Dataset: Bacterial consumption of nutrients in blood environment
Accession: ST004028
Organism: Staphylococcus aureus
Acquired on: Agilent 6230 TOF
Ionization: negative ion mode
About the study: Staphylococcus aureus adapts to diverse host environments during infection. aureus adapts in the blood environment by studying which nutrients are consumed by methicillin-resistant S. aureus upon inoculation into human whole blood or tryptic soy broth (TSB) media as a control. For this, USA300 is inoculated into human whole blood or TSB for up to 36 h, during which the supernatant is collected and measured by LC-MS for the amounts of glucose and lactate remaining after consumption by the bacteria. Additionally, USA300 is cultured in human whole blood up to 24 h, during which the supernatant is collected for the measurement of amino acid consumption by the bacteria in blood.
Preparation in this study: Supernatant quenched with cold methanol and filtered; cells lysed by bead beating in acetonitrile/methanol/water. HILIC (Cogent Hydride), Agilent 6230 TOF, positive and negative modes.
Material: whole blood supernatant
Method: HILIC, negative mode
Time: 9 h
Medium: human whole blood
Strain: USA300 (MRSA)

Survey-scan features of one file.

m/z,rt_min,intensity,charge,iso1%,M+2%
424.889,16.88,6.6e3,-,-,-
195.938,16.88,6.6e3,-,-,-
514.848,16.88,6.2e3,-,-,-
472.888,16.91,1.1e4,-,-,-
362.933,16.91,8.8e3,-,-,-
470.870,16.91,6.7e3,-,-,-
335.926,16.91,6.2e3,-,-,-
262.929,16.93,9.4e3,-,-,-
312.906,16.94,8.2e3,-,-,-
236.948,16.94,6.9e3,-,-,-
486.872,16.96,7.0e3,-,-,-
276.925,16.96,6.7e3,-,-,-
312.912,16.96,6.7e3,-,-,-
90.130,16.98,1.5e4,-,-,-
284.941,16.98,8.4e3,-,-,-
294.948,16.98,7.3e3,-,-,-
436.875,16.98,6.9e3,-,-,-
175.965,17.01,8.6e3,-,-,-
656.873,17.01,7.7e3,-,-,-
212.952,17.06,1.1e4,-,-,-
454.859,17.06,6.7e3,-,-,-
258.920,17.08,9.7e3,-,-,-
374.906,17.08,7.4e3,-,-,-
318.928,17.08,6.6e3,-,-,-
322.922,17.08,6.5e3,-,-,-
354.916,17.09,7.5e3,-,-,-
360.889,17.09,6.5e3,-,-,-
289.943,17.13,8.5e3,-,-,-
206.958,17.13,7.5e3,-,-,-
212.958,17.14,1.3e4,-,-,-
582.833,17.14,5.9e3,-,-,-
290.932,17.16,8.7e3,-,-,-
506.860,17.16,7.7e3,-,-,-
352.912,17.16,7.0e3,-,-,-
291.003,17.16,6.2e3,-,-,-
456.870,17.16,6.1e3,-,-,-
354.921,17.18,7.4e3,-,-,-
462.850,17.18,7.0e3,-,-,-
196.951,17.19,1.1e4,-,-,-
466.877,17.19,7.6e3,-,-,-
486.868,17.19,6.7e3,-,-,-
216.020,17.19,6.4e3,-,-,-
464.847,17.19,6.2e3,-,-,-
346.908,17.21,1.1e4,-,-,-
476.851,17.21,6.1e3,-,-,-
211.953,17.24,8.5e3,-,-,-
308.923,17.24,8.0e3,-,-,-
566.856,17.26,8.7e3,-,-,-
236.945,17.26,7.9e3,-,-,-
432.869,17.28,8.4e3,-,-,-
276.923,17.28,7.2e3,-,-,-
456.877,17.28,6.2e3,-,-,-
582.843,17.29,6.1e3,-,-,-
211.958,17.31,7.8e3,-,-,-
116.955,17.31,7.7e3,-,-,-
486.862,17.31,6.3e3,-,-,-
209.959,17.33,1.8e4,-,-,-
446.875,17.33,6.0e3,-,-,-
506.862,17.34,6.4e3,-,-,-
354.921,17.36,8.5e3,-,-,-
252.937,17.36,7.2e3,-,-,-
338.902,17.36,7.1e3,-,-,-
422.860,17.36,6.5e3,-,-,-
351.929,17.38,7.3e3,-,-,-
362.934,17.39,8.7e3,-,-,-
322.920,17.39,7.0e3,-,-,-
196.950,17.44,1.1e4,-,-,-
522.834,17.44,7.6e3,-,-,-
544.835,17.44,6.3e3,-,-,-
484.864,17.44,6.2e3,-,-,-
398.902,17.46,7.4e3,-,-,-
506.869,17.48,7.8e3,-,-,-
514.838,17.48,6.3e3,-,-,-
262.930,17.49,9.5e3,-,-,-
352.914,17.49,8.0e3,-,-,-
474.876,17.49,6.6e3,-,-,-
438.876,17.51,8.1e3,-,-,-
111.861,17.53,1.3e4,-,-,-
212.956,17.53,1.1e4,-,-,-
1038.000,17.53,1.1e4,-,-,-
171.064,17.53,8.2e3,-,-,-
396.907,17.53,6.8e3,-,-,-
460.866,17.53,6.7e3,-,-,-
446.874,17.53,6.5e3,-,-,-
454.864,17.54,6.8e3,-,-,-
436.878,17.54,6.3e3,-,-,-
240.931,17.58,1.1e4,-,-,-
1022.542,17.58,9.0e3,-,-,-
294.895,17.58,8.1e3,-,-,-
1038.017,17.59,7.9e3,-,-,-
294.947,17.59,7.0e3,-,-,-
290.936,17.61,9.8e3,-,-,-
395.916,17.63,6.4e3,-,-,-
281.938,17.64,8.8e3,-,-,-
90.134,17.66,1.5e4,-,-,-
196.946,17.66,1.1e4,-,-,-
284.942,17.68,7.6e3,-,-,-
424.893,17.68,6.2e3,-,-,-
268.972,17.68,6.1e3,-,-,-
290.932,17.69,8.9e3,-,-,-
